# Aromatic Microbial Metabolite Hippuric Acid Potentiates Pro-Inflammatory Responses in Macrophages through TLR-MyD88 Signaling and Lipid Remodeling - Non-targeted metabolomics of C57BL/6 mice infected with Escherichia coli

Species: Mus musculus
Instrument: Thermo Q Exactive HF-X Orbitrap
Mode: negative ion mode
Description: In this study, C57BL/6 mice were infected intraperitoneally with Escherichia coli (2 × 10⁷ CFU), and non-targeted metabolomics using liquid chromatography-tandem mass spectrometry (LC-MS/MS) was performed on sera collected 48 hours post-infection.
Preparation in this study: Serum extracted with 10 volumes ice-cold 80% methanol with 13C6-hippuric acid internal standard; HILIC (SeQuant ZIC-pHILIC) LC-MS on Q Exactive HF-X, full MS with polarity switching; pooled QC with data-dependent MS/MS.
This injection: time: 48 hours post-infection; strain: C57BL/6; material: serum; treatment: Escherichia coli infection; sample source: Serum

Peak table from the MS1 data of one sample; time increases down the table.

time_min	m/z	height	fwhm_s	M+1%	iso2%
5.42	96.977	5.4e5	30	-	-
5.42	201.113	3.3e5	34	-	-
5.42	98.025	3.0e5	56	-	-
5.42	197.032	2.4e5	7	-	-
5.42	166.051	2.3e5	16	-	-
5.42	338.097	2.3e5	24	-	-
5.43	121.029	2.7e6	27	-	-
5.43	212.002	3.3e5	17	-	-
5.43	372.971	2.6e5	36	-	-
5.43	100.053	2.1e5	27	-	-
5.47	112.986	2.6e6	10	-	-
5.47	164.076	3.6e5	17	-	-
5.47	154.062	2.4e5	24	-	-
5.49	84.009	1.4e6	22	-	-
5.49	116.035	1.4e6	15	5	-
5.49	76.970	8.7e5	14	-	-
5.49	179.056	2.6e5	42	-	-
5.49	361.038	2.2e5	9	-	-
5.51	250.068	5.0e5	18	-	-
5.51	217.083	3.7e5	42	-	-
5.51	164.068	2.9e5	9	-	-
5.51	187.067	2.7e5	20	-	-
5.53	173.096	5.1e5	21	-	-
5.53	279.041	4.5e5	27	-	-
5.53	169.062	4.1e5	45	-	-
5.53	322.046	3.4e5	27	-	-
5.55	170.997	8.1e5	82	-	-
5.55	375.152	4.2e5	18	21	-
5.57	125.072	6.9e5	47	-	-
5.57	164.076	2.8e5	8	-	-
5.58	91.022	3.3e6	20	-	-
5.60	87.045	2.1e6	5	-	-
5.60	209.054	4.0e5	33	-	-
5.60	397.134	2.7e5	25	-	-
5.64	398.160	3.7e5	33	-	-
5.66	87.045	2.2e6	7	-	-
5.66	73.029	1.3e6	17	-	-
5.70	130.087	7.9e5	5	-	-
5.72	188.076	2.5e6	9	-	-
5.72	140.919	2.3e6	5	-	-
5.74	138.020	3.5e6	54	-	-
5.74	73.029	1.2e6	5	-	-
5.74	231.099	1.2e6	45	11	-
5.75	87.045	2.1e6	9	-	-
5.75	311.025	2.2e5	19	-	-
5.77	313.023	2.2e5	18	-	-
5.79	76.970	9.1e5	24	-	-
5.83	178.072	2.6e6	8	-	-
5.83	252.935	5.8e5	33	-	-
5.87	116.072	2.1e6	8	-	-
5.87	87.045	2.0e6	19	-	-
5.87	187.068	2.7e5	28	-	-
5.89	75.009	2.2e6	6	-	-
5.89	112.986	2.0e6	19	-	-
5.89	145.062	1.1e6	34	-	-
5.90	91.022	2.5e6	9	-	-
5.90	73.029	1.1e6	6	-	-
5.94	75.009	2.2e6	10	-	-
5.94	292.005	3.5e5	35	-	-
5.94	188.070	3.0e5	45	-	-
5.96	254.933	5.5e5	31	-	-
5.98	188.076	3.1e6	20	4	-
5.98	73.029	1.1e6	31	-	-
5.98	127.051	3.7e5	47	-	-
5.98	143.083	3.7e5	44	-	-
5.98	187.076	3.5e5	12	-	-
5.98	290.007	3.4e5	34	-	-
6.00	116.072	3.3e6	10	-	-
6.00	99.045	2.5e5	27	-	-
6.00	264.161	2.2e5	163	-	-
6.03	116.072	3.5e6	15	-	-
6.03	121.029	2.6e6	20	-	-
6.03	101.061	1.9e6	12	-	-
6.03	130.084	7.4e5	8	-	-
6.03	169.850	3.8e5	47	-	-
6.05	84.009	1.6e6	24	-	-
6.05	169.098	1.1e6	105	10	-
6.05	204.088	2.6e5	22	-	-
6.05	187.068	2.6e5	26	-	-
6.05	158.119	2.4e5	16	-	-
6.07	143.108	2.7e6	8	-	-
6.07	264.109	4.8e5	20	-	-
6.07	130.079	2.5e5	11	-	-
6.07	195.998	2.2e5	18	-	-
6.07	166.051	2.2e5	63	-	-
6.09	202.108	4.9e5	20	-	-
6.09	275.999	2.1e5	16	-	-
6.11	287.136	1.3e6	27	12	-
6.11	160.098	2.5e5	22	-	-
6.13	157.123	3.0e6	30	-	-
6.13	191.020	1.6e6	11	-	-
6.13	121.051	6.5e5	16	-	-
6.13	367.062	2.2e5	16	-	-
6.15	269.962	3.1e5	24	-	-
6.15	130.100	2.2e5	4	-	-
6.17	167.851	2.9e5	43	-	-
6.17	130.076	2.6e5	10	-	-
6.18	75.009	2.0e6	16	-	-
6.20	129.019	2.2e6	10	-	-
6.20	84.009	1.8e6	46	-	-
